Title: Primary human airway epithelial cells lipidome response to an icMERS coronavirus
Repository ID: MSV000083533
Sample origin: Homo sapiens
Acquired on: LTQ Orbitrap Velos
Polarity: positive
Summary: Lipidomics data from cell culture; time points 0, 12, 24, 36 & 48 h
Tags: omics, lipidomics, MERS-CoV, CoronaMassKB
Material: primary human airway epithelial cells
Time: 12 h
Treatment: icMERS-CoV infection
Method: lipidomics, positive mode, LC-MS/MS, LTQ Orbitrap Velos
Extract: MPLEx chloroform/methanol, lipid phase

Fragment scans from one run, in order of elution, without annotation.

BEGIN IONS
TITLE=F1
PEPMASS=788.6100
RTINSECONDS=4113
184.0244 100
552.7054 30
603.6185 25
770.9233 7
184.9484 7
769.9592 5
END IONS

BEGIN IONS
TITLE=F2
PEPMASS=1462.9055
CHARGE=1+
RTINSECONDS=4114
861.6346 100
325.2466 83
1212.8989 82
875.6787 67
889.6089 58
1290.9753 47
429.3621 46
561.4912 44
533.4293 43
863.7313 42
353.2150 39
770.7316 37
692.7535 36
666.5669 34
877.8153 34
615.7029 33
1445.4531 31
900.9131 30
END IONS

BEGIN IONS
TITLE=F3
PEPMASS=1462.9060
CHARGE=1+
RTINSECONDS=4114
325.2841 100
429.3145 85
1211.8153 82
1133.8318 53
353.3316 40
559.4149 38
1003.8938 37
665.5895 36
637.4905 35
1445.4718 35
1290.1060 34
691.4847 34
899.6594 33
717.6726 31
821.7926 29
1055.8879 29
887.6588 27
767.5330 26
END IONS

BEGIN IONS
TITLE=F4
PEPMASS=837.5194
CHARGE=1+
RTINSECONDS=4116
463.5056 100
502.5584 61
445.5246 51
264.2653 49
554.5924 31
778.7339 28
528.6345 17
555.6029 16
265.2837 14
819.9666 13
820.6410 11
340.0162 10
580.6755 10
529.6705 9
777.7345 8
581.7137 6
781.8618 5
819.0220 5
END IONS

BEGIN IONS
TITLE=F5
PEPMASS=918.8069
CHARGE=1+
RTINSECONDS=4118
619.6460 100
901.9702 73
883.8766 60
603.6494 47
601.6134 30
901.2754 28
577.6389 15
617.6714 14
645.7196 13
605.6717 13
521.5995 6
505.5236 6
618.7559 6
900.3082 6
604.7356 5
787.7357 4
859.6976 4
END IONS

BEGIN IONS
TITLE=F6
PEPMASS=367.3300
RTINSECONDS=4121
159.0859 100
241.1838 93
219.1810 89
145.0749 88
255.1996 85
147.0484 69
133.0438 60
227.1559 53
311.3006 44
173.1078 43
271.2423 37
187.1079 37
247.2134 35
201.2290 34
213.1012 32
161.1538 30
283.2727 30
259.3162 30
END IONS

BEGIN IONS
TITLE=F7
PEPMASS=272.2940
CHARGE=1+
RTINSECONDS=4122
255.1788 100
212.0847 44
225.9854 18
229.0628 18
209.2420 15
242.9415 14
213.0524 14
244.2764 12
140.0652 10
153.9702 8
153.1003 5
246.1942 5
165.2008 5
171.1348 4
246.9529 4
168.1584 4
END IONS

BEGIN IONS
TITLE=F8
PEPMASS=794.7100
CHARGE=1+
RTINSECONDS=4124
523.5700 100
522.5936 93
494.5400 79
495.5468 68
777.8417 63
577.6412 59
549.5813 47
576.6475 43
521.5841 35
548.5919 34
493.5631 29
551.6151 25
550.5771 20
605.6782 17
604.7700 11
575.6563 8
496.5781 8
547.6086 8
END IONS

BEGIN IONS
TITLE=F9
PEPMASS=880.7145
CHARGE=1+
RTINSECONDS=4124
863.8424 100
862.8325 72
197.1177 14
845.9570 13
824.9449 12
598.7722 7
237.1728 7
559.5784 7
713.7189 6
820.8708 6
581.4801 5
579.7573 5
609.6019 5
184.0826 5
607.7039 5
821.8550 5
455.3448 5
611.5496 4
END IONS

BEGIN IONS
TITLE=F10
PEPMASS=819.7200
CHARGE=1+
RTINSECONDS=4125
548.5480 100
547.5749 47
802.8373 34
576.5959 30
520.5407 25
519.5392 13
575.6396 12
550.5697 8
522.5277 8
549.5217 6
574.5984 6
602.7201 5
802.1215 5
521.5416 5
END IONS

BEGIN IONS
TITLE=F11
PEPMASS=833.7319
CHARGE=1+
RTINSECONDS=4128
815.8104 100
816.9263 78
184.1151 63
709.7874 28
648.7798 21
773.5610 17
563.6721 17
576.6584 14
575.6660 14
564.8779 13
551.6656 13
533.5743 13
524.1984 13
804.2024 12
562.6619 12
774.8347 11
355.1492 11
798.1702 11
END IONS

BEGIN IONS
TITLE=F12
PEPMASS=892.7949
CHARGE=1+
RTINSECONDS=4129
577.6163 100
857.8922 87
875.8888 81
593.6107 61
619.6127 54
601.6188 48
571.5898 28
575.6331 26
833.7734 18
591.5508 14
875.1189 14
573.6793 12
597.5800 12
603.6046 12
623.6345 11
839.9822 9
493.4415 7
621.6501 7
END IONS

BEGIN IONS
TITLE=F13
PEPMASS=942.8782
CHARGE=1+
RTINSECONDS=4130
925.9498 100
907.8564 90
643.6492 78
603.6317 75
925.2754 56
605.6582 36
619.6630 26
356.1310 22
629.6616 21
601.6069 18
641.7075 15
575.7513 14
671.7786 12
924.2133 12
627.6686 11
882.9598 10
617.6106 10
604.5293 9
END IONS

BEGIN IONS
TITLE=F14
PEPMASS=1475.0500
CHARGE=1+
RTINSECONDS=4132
872.8026 100
325.2563 38
1300.8054 34
871.7324 32
898.6477 32
623.7398 31
755.8763 30
899.7756 27
875.8065 27
429.3111 26
665.6842 26
521.5593 26
533.4354 23
1075.4388 22
881.6820 22
882.8031 21
719.0194 21
700.7629 20
END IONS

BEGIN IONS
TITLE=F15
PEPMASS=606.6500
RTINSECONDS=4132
340.4227 100
284.3433 77
588.6695 8
END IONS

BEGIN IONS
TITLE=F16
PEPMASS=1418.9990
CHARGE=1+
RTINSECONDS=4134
1403.0107 100
818.7810 57
1358.3394 30
859.7202 27
573.5865 26
1385.4445 23
1403.7228 22
834.9351 22
816.6272 22
1362.5250 21
839.2177 21
1357.5455 19
1255.5128 19
1297.0231 19
1377.8951 19
815.7135 18
868.7043 18
1207.3634 18
END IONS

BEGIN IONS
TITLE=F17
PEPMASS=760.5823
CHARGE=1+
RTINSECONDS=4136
184.0912 100
742.8364 10
END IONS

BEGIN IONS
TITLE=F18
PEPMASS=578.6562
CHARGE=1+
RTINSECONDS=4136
95.0855 100
560.6136 94
109.1012 72
294.3154 63
324.3623 62
97.1013 53
312.3259 39
265.2530 35
111.1169 32
121.1013 31
135.1164 31
123.1171 30
END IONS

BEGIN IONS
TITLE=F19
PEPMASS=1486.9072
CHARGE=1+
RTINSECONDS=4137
882.8315 100
885.7455 98
1469.5474 84
1470.4031 82
609.6710 77
858.7743 67
913.9457 67
884.7096 63
1134.0823 54
867.6263 50
1432.9939 46
875.6167 43
877.1104 43
910.6836 41
1400.5841 39
1366.3943 38
577.6209 37
575.5089 36
END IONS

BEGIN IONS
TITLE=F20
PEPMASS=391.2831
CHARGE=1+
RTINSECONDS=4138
279.1466 100
148.9909 82
113.0848 28
261.2231 19
167.0255 17
71.1021 15
END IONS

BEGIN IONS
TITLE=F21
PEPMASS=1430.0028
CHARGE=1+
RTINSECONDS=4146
1413.4852 100
827.6411 69
828.5967 51
844.7991 42
1414.2106 40
853.7040 39
579.7192 37
829.3273 35
826.7098 35
1412.2942 34
578.7114 34
870.8975 33
1373.4680 30
577.6531 29
817.7449 29
1245.3589 27
1399.5266 25
730.9382 24
END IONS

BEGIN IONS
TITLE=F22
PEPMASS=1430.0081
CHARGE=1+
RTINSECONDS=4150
852.7542 100
853.7584 86
1412.4120 61
801.7489 55
1411.6130 42
851.6520 40
577.6998 40
844.9519 40
815.0045 39
1370.7067 37
828.7427 37
1274.3927 31
869.0662 31
881.4604 31
816.6890 30
1382.8542 29
837.0115 28
872.0406 28
END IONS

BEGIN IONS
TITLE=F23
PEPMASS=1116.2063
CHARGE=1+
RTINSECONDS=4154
552.6941 100
564.8195 98
504.4468 25
532.4894 13
555.5807 11
1099.2963 11
512.4922 9
581.4587 8
578.8351 8
566.6700 8
505.4720 7
556.4103 6
501.4383 6
580.4445 5
550.8608 5
392.3741 5
529.6069 5
1056.4487 4
END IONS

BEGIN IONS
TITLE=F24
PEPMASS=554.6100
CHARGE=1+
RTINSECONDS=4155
554.6149 100
297.3348 31
296.3314 24
535.6011 16
536.6049 5
298.3382 4
301.3297 3
300.3261 3
END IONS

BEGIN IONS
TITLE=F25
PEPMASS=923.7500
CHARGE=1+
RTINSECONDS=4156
553.6110 100
184.0732 72
554.6127 67
552.6074 60
923.7465 24
371.4026 8
323.7375 8
185.0768 7
777.8376 6
535.9008 6
95.0855 6
106.8578 6
272.2821 6
363.9556 6
754.6689 5
340.8628 5
412.9310 5
804.4628 5
END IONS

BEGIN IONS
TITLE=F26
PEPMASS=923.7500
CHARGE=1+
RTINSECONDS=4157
553.7250 100
552.7224 61
865.8535 30
554.7462 25
907.0349 14
906.0404 12
END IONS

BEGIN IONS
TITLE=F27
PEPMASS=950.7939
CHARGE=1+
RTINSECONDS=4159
552.7756 100
553.7428 53
933.0858 28
493.5132 25
603.6877 20
509.5543 16
521.6091 14
934.0027 14
791.8826 13
619.6914 13
774.8726 13
668.7582 10
763.8182 10
667.8413 10
915.6805 8
491.5134 7
745.7231 6
465.5178 6
END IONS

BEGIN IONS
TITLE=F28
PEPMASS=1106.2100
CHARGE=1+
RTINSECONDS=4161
553.6107 100
554.6140 48
552.6075 47
END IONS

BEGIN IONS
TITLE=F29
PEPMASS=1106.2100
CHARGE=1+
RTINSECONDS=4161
553.7244 100
554.6912 53
552.7400 48
END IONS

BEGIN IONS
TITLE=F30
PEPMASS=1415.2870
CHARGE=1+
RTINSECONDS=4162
839.6686 100
811.7585 76
830.5291 63
1398.3523 56
1258.2108 52
1299.4965 46
1134.7697 45
813.6582 44
812.7397 41
814.7622 40
1254.9526 38
829.8287 38
784.7699 36
533.6907 35
1132.3757 35
865.8528 31
757.7947 31
537.8257 29
END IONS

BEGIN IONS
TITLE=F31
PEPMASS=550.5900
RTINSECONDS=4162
550.5870 100
300.3258 15
282.3155 4
97.1012 3
95.0856 3
294.3152 2
298.3105 2
296.3311 2
109.1011 2
111.1168 2
532.5822 2
123.1167 1
135.1168 1
121.1012 1
521.5859 1
END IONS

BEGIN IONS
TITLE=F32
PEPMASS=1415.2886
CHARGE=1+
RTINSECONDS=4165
1397.2488 100
828.8442 46
1355.1796 43
814.0223 39
827.9276 38
812.8730 36
810.7562 36
811.7612 32
1383.3748 28
1017.0701 27
918.8760 26
838.8507 25
421.1672 24
839.6660 24
1216.5762 24
1405.9366 22
854.8680 22
1028.9834 22
END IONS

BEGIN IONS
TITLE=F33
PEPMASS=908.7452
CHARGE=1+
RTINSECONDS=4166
891.9446 100
891.0125 93
863.9460 87
628.6501 46
197.0347 45
626.7020 37
890.0782 27
587.6985 25
873.9401 24
599.7248 23
611.6127 21
625.7922 18
637.5323 17
845.9124 17
848.8097 16
575.6641 15
237.1965 15
603.6303 14
END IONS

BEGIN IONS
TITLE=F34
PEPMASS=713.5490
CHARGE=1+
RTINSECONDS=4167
197.0397 100
695.8057 100
581.7729 53
681.6130 33
694.8577 30
517.5188 22
582.7533 22
567.6664 17
631.7139 16
617.6150 13
655.7064 12
592.6804 12
696.7260 12
529.5819 12
657.8308 10
580.6963 9
237.1804 9
515.6118 9
END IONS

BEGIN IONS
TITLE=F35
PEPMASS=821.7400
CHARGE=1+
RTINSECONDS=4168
522.5605 100
550.6025 66
521.5903 60
576.6217 59
804.8470 39
604.6343 34
549.6023 32
575.6331 25
603.6775 12
548.6249 10
551.5803 6
547.5706 5
552.5895 5
END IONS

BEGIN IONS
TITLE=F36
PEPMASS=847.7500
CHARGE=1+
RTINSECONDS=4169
576.6219 100
830.8964 56
548.6040 51
575.6343 49
577.6113 42
578.6312 41
547.5737 28
574.6596 9
550.5850 8
812.8347 8
549.5830 7
829.9519 7
604.6822 6
546.5990 5
551.6093 4
END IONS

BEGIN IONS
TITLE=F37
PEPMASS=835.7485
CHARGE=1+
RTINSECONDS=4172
779.8082 100
776.7574 60
817.7899 43
818.9697 37
563.7416 23
536.5856 22
564.5808 22
535.5338 20
537.6057 19
578.7823 19
562.6328 15
549.5348 14
577.6207 13
550.6486 11
579.7183 10
775.8213 10
538.5792 10
591.6890 9
END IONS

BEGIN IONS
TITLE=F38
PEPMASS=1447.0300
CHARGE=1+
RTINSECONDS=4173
1429.7026 100
871.7694 97
1428.6632 87
872.6464 52
1387.4213 42
1109.1718 37
573.5381 34
818.7607 30
1180.6675 29
859.4872 28
1386.5632 28
1105.1140 27
1430.5394 24
897.7483 23
844.7635 23
1265.8088 22
1331.9103 22
1259.0626 22
END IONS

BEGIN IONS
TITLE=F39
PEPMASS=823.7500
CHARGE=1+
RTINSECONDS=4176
523.5521 100
551.6041 73
524.5698 70
552.6074 66
522.5895 57
806.8682 55
550.6023 52
578.6107 46
577.6257 45
606.6772 27
605.6615 24
549.6018 23
576.6235 18
604.7111 11
521.5938 10
806.0549 8
548.5924 7
580.6481 7
END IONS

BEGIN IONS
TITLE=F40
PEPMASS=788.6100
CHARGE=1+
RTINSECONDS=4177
184.0393 100
603.6741 19
770.8629 12
552.6969 12
769.9110 10
184.9494 8
END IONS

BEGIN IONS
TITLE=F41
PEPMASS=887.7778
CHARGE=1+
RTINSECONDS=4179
869.9756 100
870.8785 86
602.7402 16
588.5633 14
851.8047 12
616.6765 11
589.6118 9
578.7895 9
827.2491 9
590.7484 8
853.0068 8
702.8004 8
576.7355 8
855.8009 8
601.6180 8
603.7899 7
605.5425 7
846.0881 7
END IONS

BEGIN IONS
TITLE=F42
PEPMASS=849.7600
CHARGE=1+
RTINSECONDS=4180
577.6602 100
578.6612 89
549.6104 72
832.9410 61
550.6080 57
576.6803 55
548.6411 38
575.6769 17
604.6801 12
606.7328 10
605.6796 10
551.5996 9
603.7675 9
547.5723 9
597.6292 9
832.2068 8
552.6329 7
567.6003 5
END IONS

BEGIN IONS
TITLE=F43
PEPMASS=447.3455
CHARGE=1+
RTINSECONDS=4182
289.1611 100
141.0829 49
307.2231 22
85.1077 13
99.1121 13
288.0739 4
END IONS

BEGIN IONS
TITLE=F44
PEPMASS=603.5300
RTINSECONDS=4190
265.2652 100
585.7315 52
321.3340 30
529.6019 29
339.3449 23
247.2610 20
547.7499 11
340.3307 9
149.1460 8
135.1696 7
511.6783 7
320.3780 7
584.7046 7
586.7237 7
263.2954 6
177.1398 6
264.2826 6
266.1977 6
END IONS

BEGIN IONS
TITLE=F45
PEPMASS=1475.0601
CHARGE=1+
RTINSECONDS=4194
900.6814 100
870.5787 90
1457.5902 78
872.7756 68
1456.8988 64
871.8651 59
1193.3892 59
846.8926 45
575.6224 42
1227.3387 42
887.8218 40
899.6019 38
1108.6299 34
613.5692 34
786.6626 33
888.6790 33
909.1116 32
882.6670 32
END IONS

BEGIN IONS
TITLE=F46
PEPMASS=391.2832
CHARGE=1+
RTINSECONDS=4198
279.1458 100
149.0018 78
113.0890 29
260.9563 21
167.0456 18
71.1037 10
373.3223 6
END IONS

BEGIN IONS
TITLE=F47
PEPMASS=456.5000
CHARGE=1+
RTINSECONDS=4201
301.3291 100
302.3323 90
300.3257 24
330.3615 4
END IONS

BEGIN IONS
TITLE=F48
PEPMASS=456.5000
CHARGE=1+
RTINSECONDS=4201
301.3776 100
END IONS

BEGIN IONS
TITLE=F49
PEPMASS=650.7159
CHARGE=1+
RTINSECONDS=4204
633.7664 100
323.3456 38
295.3105 36
632.8923 35
370.4054 15
368.3737 11
367.3492 10
328.3621 8
351.4256 5
END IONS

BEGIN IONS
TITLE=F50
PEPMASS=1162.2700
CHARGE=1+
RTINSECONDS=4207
581.6418 100
582.6453 46
580.6387 45
END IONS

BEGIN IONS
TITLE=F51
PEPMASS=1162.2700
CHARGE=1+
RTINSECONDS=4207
581.7669 100
582.7482 52
580.7721 52
END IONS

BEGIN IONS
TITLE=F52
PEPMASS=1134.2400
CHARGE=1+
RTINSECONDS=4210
581.6415 100
553.6104 91
552.6071 52
582.6443 50
580.6385 46
554.6141 44
END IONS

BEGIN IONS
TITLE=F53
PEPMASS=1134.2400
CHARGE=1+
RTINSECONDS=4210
581.7816 100
553.7275 85
582.7650 46
580.7999 44
552.7428 42
554.7205 41
END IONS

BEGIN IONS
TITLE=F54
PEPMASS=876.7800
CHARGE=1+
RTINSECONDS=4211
859.9050 100
577.6169 83
605.6566 64
595.5862 62
606.6668 50
576.6157 49
625.6279 40
603.6461 38
607.6774 36
604.6960 34
575.6329 30
579.6110 24
858.9631 24
578.6226 23
623.6239 21
597.6198 21
621.6447 16
571.6493 12
END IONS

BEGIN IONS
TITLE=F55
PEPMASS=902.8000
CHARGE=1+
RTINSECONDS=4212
885.9583 100
603.6711 62
621.6344 49
623.6425 40
602.6861 23
649.6769 23
597.6285 22
605.6753 22
604.6649 20
884.9438 19
577.6978 18
601.6498 14
867.9812 10
578.7558 10
625.6429 10
576.6497 10
579.6348 9
630.7364 9
END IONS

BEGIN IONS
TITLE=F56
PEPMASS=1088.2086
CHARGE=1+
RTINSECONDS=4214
1088.2004 100
1070.2163 64
1071.1857 25
812.2849 14
504.4492 12
476.3760 12
527.4146 11
1057.9397 11
1045.2939 11
857.9470 9
968.9252 9
1014.1511 9
641.6791 8
766.7117 8
360.1141 8
485.5303 8
482.4531 8
769.2507 7
END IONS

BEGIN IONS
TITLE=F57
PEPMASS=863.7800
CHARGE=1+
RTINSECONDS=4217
846.9218 100
563.6740 68
564.6074 59
591.6013 51
577.5988 44
578.6077 36
846.1414 35
592.6119 35
562.6332 35
565.6165 33
590.6866 32
525.5485 24
576.5883 24
566.5946 23
606.6581 19
604.6774 18
605.7336 15
603.7104 14
END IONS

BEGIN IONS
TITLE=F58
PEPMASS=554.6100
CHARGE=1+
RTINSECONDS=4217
554.6144 100
297.3345 25
296.3310 19
535.6003 13
536.6045 5
298.3376 4
301.3291 3
300.3257 2
END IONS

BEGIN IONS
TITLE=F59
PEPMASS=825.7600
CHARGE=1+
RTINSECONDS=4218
525.6211 100
551.6394 93
580.6768 85
552.6439 83
579.6874 82
526.6099 67
524.6334 60
550.6442 48
578.6733 37
808.9333 35
553.6687 20
523.7210 17
554.6376 14
549.6743 10
807.9888 9
577.6621 8
END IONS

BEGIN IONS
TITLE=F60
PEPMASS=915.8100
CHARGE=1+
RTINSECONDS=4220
898.9161 100
898.0052 68
616.6917 26
897.1127 19
880.9902 19
633.6940 16
615.7015 15
618.8052 14
614.6147 13
591.7144 13
617.7461 13
603.7559 12
880.0250 10
855.8873 10
879.1133 9
629.6567 8
632.7640 8
577.8265 7
END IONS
